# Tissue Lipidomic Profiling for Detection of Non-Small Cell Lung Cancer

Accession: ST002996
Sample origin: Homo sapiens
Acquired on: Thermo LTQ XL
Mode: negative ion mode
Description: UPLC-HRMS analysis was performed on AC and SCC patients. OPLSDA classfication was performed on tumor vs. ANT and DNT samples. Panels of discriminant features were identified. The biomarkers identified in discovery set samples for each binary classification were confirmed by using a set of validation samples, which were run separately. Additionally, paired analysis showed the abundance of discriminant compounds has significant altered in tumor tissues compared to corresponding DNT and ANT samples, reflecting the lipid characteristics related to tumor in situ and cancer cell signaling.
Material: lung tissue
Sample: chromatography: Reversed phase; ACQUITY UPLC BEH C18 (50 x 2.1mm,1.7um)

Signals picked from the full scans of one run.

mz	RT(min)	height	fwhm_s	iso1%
184.051	6.41	1.3e5	35	-
223.062	6.41	1.1e5	62	-
171.066	6.41	1.0e5	38	-
200.893	6.41	9.2e4	14	-
196.062	6.41	8.5e4	23	-
211.062	6.41	8.0e4	11	-
213.041	6.41	7.8e4	17	-
217.015	6.41	7.7e4	22	-
215.057	6.41	7.0e4	16	-
693.471	6.41	6.8e4	12	-
150.018	6.41	6.4e4	9	-
191.035	6.41	6.2e4	20	-
199.025	6.41	6.1e4	11	-
308.040	6.41	5.7e4	9	-
742.539	6.42	6.1e5	18	50
870.549	6.42	5.9e5	18	48
878.592	6.42	4.9e5	17	69
249.078	6.42	1.6e5	18	-
239.028	6.42	1.5e5	25	-
147.019	6.42	1.4e5	107	-
191.045	6.42	7.8e4	18	-
174.066	6.42	6.4e4	8	-
803.501	6.44	1.8e5	6	-
699.498	6.44	1.7e5	8	43
160.051	6.44	1.5e5	37	-
171.019	6.44	1.2e5	58	-
847.592	6.44	1.1e5	17	-
674.498	6.44	1.1e5	8	-
624.481	6.44	1.1e5	7	-
163.050	6.44	7.6e4	18	-
208.062	6.44	6.1e4	14	-
761.534	6.46	6.4e5	10	49
794.534	6.46	1.9e5	68	-
177.030	6.46	8.8e4	30	-
984.641	6.46	7.8e4	11	-
205.035	6.46	7.7e4	19	-
136.050	6.46	7.3e4	25	-
764.549	6.48	2.4e5	8	-
556.495	6.48	1.0e5	17	-
173.035	6.48	6.0e4	24	-
